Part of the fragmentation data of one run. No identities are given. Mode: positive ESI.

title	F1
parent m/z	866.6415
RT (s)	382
m/z (Th), rel_int
184.0726, 41
784.5860, 11
808.5868, 100
866.6356, 17
END

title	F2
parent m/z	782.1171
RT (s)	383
m/z (Th), rel_int
184.0727, 83
185.0755, 5
186.0779, 2
359.2592, 9
361.2758, 12
388.2612, 7
390.2773, 6
607.5091, 8
746.5655, 3
747.5754, 4
748.4940, 3
748.5748, 100
780.1038, 2
END

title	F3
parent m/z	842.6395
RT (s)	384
m/z (Th), rel_int
184.0723, 12
655.5656, 15
657.5726, 5
782.5707, 3
784.5858, 100
840.5754, 8
842.6354, 19
END

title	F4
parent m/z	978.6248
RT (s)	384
m/z (Th), rel_int
184.0724, 11
657.5726, 3
784.5868, 100
842.6378, 8
978.6165, 13
END

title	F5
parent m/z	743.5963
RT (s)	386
m/z (Th), rel_int
600.5082, 8
601.5192, 12
602.5222, 100
741.5278, 3
END

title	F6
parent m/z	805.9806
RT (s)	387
m/z (Th), rel_int
184.0729, 92
339.2873, 2
480.3426, 4
550.3300, 9
605.5519, 17
606.5546, 4
649.5177, 61
746.5775, 2
747.5744, 33
790.5743, 100
END

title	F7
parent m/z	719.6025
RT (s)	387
m/z (Th), rel_int
184.0722, 28
185.0755, 4
339.2894, 11
578.5110, 8
625.5189, 100
END

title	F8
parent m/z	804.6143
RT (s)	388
m/z (Th), rel_int
184.0733, 51
605.5500, 4
619.5592, 3
746.5720, 22
761.4431, 5
796.5884, 100
END

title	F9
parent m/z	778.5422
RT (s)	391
m/z (Th), rel_int
184.0730, 32
185.0758, 5
637.5196, 98
773.5903, 82
778.5442, 100
END

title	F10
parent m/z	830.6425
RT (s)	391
m/z (Th), rel_int
184.0725, 15
605.4940, 4
637.5196, 5
647.5006, 7
729.4845, 17
745.4814, 2
771.5020, 4
772.5865, 72
778.5441, 5
787.5920, 4
788.5667, 100
830.6326, 10
END

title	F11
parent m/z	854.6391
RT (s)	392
m/z (Th), rel_int
184.0723, 22
647.5037, 5
669.5820, 5
729.4828, 2
771.4945, 4
772.5850, 43
788.5714, 19
796.5861, 100
830.5706, 30
854.6370, 20
END

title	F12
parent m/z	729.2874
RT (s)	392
m/z (Th), rel_int
184.0745, 13
563.5040, 100
704.5348, 52
END

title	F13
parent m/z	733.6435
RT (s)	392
m/z (Th), rel_int
184.0748, 100
185.0778, 32
186.0789, 12
563.5065, 14
704.5274, 12
715.6052, 4
731.2952, 3
END

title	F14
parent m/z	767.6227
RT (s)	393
m/z (Th), rel_int
184.0744, 90
185.0773, 25
339.2910, 5
340.2950, 5
385.2784, 4
480.3458, 2
481.3495, 3
526.3304, 4
527.3346, 6
625.5217, 10
626.5241, 100
753.5914, 3
765.1511, 9
END

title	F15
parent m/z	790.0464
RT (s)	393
m/z (Th), rel_int
184.0745, 100
185.0774, 17
339.2919, 5
340.2968, 4
481.3467, 2
526.3325, 2
527.3375, 4
625.5186, 3
626.5240, 45
767.5814, 98
END

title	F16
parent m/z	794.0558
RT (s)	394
m/z (Th), rel_int
184.0745, 100
185.0775, 11
552.3447, 2
651.5367, 31
652.5394, 45
734.5723, 8
735.5739, 42
791.0814, 4
END

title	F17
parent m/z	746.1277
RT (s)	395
m/z (Th), rel_int
184.0729, 30
185.0759, 5
266.2871, 3
279.2696, 3
311.2583, 56
364.2620, 28
533.4891, 13
604.5317, 4
607.5110, 13
656.4978, 2
674.5126, 100
734.5726, 4
735.5793, 2
END

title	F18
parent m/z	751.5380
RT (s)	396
m/z (Th), rel_int
184.0724, 2
364.2615, 6
365.2656, 7
366.2681, 6
367.2715, 2
385.2742, 6
386.2782, 15
387.2814, 16
388.2845, 9
609.5220, 3
610.5259, 18
674.5130, 5
745.5930, 10
751.5409, 100
END

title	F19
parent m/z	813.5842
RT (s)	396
m/z (Th), rel_int
184.0739, 40
185.0761, 13
186.0783, 6
653.5462, 7
736.5767, 3
793.5997, 3
794.5998, 100
END

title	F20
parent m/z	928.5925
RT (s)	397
m/z (Th), rel_int
184.0729, 18
734.5715, 100
794.5991, 14
812.6121, 3
813.6125, 58
928.6014, 27
END

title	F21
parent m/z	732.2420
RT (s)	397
m/z (Th), rel_int
184.0725, 77
185.0752, 4
292.2998, 3
311.2589, 49
390.2781, 26
434.2699, 3
559.5087, 17
590.5235, 5
591.5255, 8
682.5261, 2
700.5280, 100
END

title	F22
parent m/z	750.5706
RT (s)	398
m/z (Th), rel_int
184.0726, 3
364.2615, 9
365.2646, 7
366.2675, 3
385.2738, 9
386.2771, 17
387.2846, 22
609.5246, 100
737.5806, 30
END

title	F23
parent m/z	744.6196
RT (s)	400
m/z (Th), rel_int
184.0725, 74
361.2742, 10
364.2626, 5
583.5121, 4
589.5178, 100
603.5237, 8
724.5287, 7
730.5482, 68
END

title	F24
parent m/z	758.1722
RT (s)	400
m/z (Th), rel_int
184.0726, 100
589.5145, 13
603.5327, 3
614.5193, 4
615.5322, 4
616.5305, 16
730.5331, 8
730.5753, 5
739.6324, 2
743.5828, 2
744.5892, 92
END

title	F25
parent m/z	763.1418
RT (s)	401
m/z (Th), rel_int
184.0732, 100
185.0759, 26
186.0773, 8
760.1849, 3
761.5913, 14
END

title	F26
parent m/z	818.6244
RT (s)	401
m/z (Th), rel_int
184.0731, 27
677.5488, 3
760.5859, 100
768.5862, 5
804.5909, 9
END

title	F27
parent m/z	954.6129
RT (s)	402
m/z (Th), rel_int
184.0729, 18
760.5863, 100
818.6083, 26
954.6163, 18
END

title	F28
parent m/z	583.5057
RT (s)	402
m/z (Th), rel_int
135.1159, 1
145.1021, 1
149.1315, 1
157.1017, 1
185.1333, 1
203.1822, 2
267.2115, 2
269.2260, 2
279.2686, 19
285.2204, 2
330.2758, 1
441.2392, 2
484.2825, 31
583.5071, 100
END

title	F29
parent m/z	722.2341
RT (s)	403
m/z (Th), rel_int
279.2697, 11
484.2834, 14
565.5008, 3
583.5104, 100
END

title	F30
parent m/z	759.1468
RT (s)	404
m/z (Th), rel_int
184.0724, 51
327.2888, 9
613.5200, 100
754.5416, 77
END

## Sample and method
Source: Rattus norvegicus
Preparation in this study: Lipid extraction from supraspinatus muscle.
Health: rotator cuff tear
Material: supraspinatus muscle
Time: 30 days after surgery
Setting: right shoulder
Data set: Metabolomics Workbench ST000666 - GNPS - Rat Rotator Cuff Lipidomics
Repository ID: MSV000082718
